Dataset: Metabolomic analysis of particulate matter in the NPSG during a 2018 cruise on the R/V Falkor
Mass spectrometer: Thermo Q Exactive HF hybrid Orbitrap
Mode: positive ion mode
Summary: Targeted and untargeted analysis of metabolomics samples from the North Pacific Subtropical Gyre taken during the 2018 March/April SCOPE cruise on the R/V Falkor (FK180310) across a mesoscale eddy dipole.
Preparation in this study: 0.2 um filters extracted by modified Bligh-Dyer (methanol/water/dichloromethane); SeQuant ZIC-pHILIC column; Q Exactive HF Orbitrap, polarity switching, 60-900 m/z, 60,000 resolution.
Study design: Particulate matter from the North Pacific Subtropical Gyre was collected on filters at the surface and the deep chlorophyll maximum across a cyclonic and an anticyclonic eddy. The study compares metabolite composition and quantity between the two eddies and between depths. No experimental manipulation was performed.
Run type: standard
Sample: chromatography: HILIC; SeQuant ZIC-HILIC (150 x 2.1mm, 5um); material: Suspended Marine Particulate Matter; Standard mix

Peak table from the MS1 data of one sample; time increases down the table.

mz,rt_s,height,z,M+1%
218.003,800,4.0e4,-,-
168.102,801,4.5e4,-,-
96.958,802,5.6e4,-,-
279.001,802,4.5e4,-,-
184.105,802,3.7e4,-,-
64.016,803,3.9e4,-,-
297.049,803,3.5e4,-,-
253.965,805,4.0e4,-,-
135.102,805,3.9e4,-,-
106.038,805,3.4e4,-,-
199.169,806,3.8e4,-,-
212.938,806,3.4e4,-,-
152.047,807,4.7e4,-,-
120.973,807,3.7e4,-,-
237.987,807,2.0e5,-,-
154.948,807,4.1e4,-,-
427.095,808,1.2e5,-,-
95.050,808,7.6e4,-,-
397.971,808,4.3e4,-,-
202.180,808,3.9e4,-,-
108.081,808,3.7e4,-,-
138.066,809,5.4e4,-,-
112.087,809,5.0e4,-,-
64.016,809,3.8e4,-,-
263.149,811,7.9e4,-,-
167.143,811,4.0e4,-,-
278.211,811,3.9e4,-,-
306.155,811,3.7e4,-,-
297.170,811,3.4e4,-,-
131.081,811,3.4e4,-,-
114.055,811,3.4e4,-,-
382.243,811,3.4e4,-,-
369.050,812,6.4e4,-,-
127.039,812,6.0e4,-,-
324.033,813,4.6e4,-,-
261.037,813,4.6e4,-,-
153.127,813,3.9e4,-,-
157.028,816,7.2e4,-,-
278.064,816,4.8e4,-,-
202.108,816,3.4e4,-,-
95.049,817,7.4e4,-,-
199.133,818,3.8e4,-,-
294.191,818,3.6e4,-,-
502.915,818,3.5e4,-,-
182.024,818,8.3e4,-,-
270.279,819,3.5e4,-,-
142.123,819,3.5e4,-,-
184.181,823,3.6e4,-,-
142.048,823,3.5e4,-,-
234.185,824,4.9e4,-,-
84.045,824,3.9e4,-,-
72.045,825,3.9e4,-,-
119.036,825,3.9e4,-,-
103.956,826,1.5e5,-,-
98.072,827,1.2e5,-,-
95.049,827,8.5e4,-,-
203.150,827,6.2e4,-,-
139.087,827,4.1e4,-,-
83.039,827,3.9e4,-,-
83.050,827,3.6e4,-,-
285.170,828,6.0e4,-,-
274.274,828,5.0e4,-,-
97.040,828,4.6e4,-,-
160.097,828,4.0e4,-,-
126.091,828,3.8e4,-,-
297.049,828,3.8e4,-,-
115.095,829,4.4e4,-,-
177.091,829,4.3e4,-,-
199.133,829,4.1e4,-,-
225.148,829,3.9e4,-,-
165.064,829,3.8e4,-,-
258.955,830,1.5e5,-,-
245.138,830,4.7e4,-,-
143.107,830,3.9e4,-,-
95.049,831,9.2e4,-,-
166.098,831,5.8e4,-,-
209.154,831,4.2e4,-,-
299.149,831,4.0e4,-,-
172.097,831,3.9e4,-,-
177.948,832,2.4e5,-,-
195.959,832,1.8e5,-,-
197.992,832,1.3e5,-,-
280.263,832,1.3e5,-,-
340.944,832,1.1e5,-,-
436.879,832,1.0e5,-,-
322.934,832,9.1e4,-,-
281.920,832,8.6e4,-,-
256.263,832,8.6e4,-,-
103.051,832,7.8e4,-,-
105.954,832,7.3e4,-,-
247.048,832,7.3e4,-,-
73.077,832,5.2e4,-,-
163.112,832,5.1e4,-,-
121.065,832,4.9e4,-,-
228.123,832,4.7e4,-,-
273.133,832,4.5e4,-,-
171.005,832,4.1e4,-,-
249.185,832,3.9e4,-,-
470.883,833,1.8e5,-,-
98.985,833,1.6e5,-,-
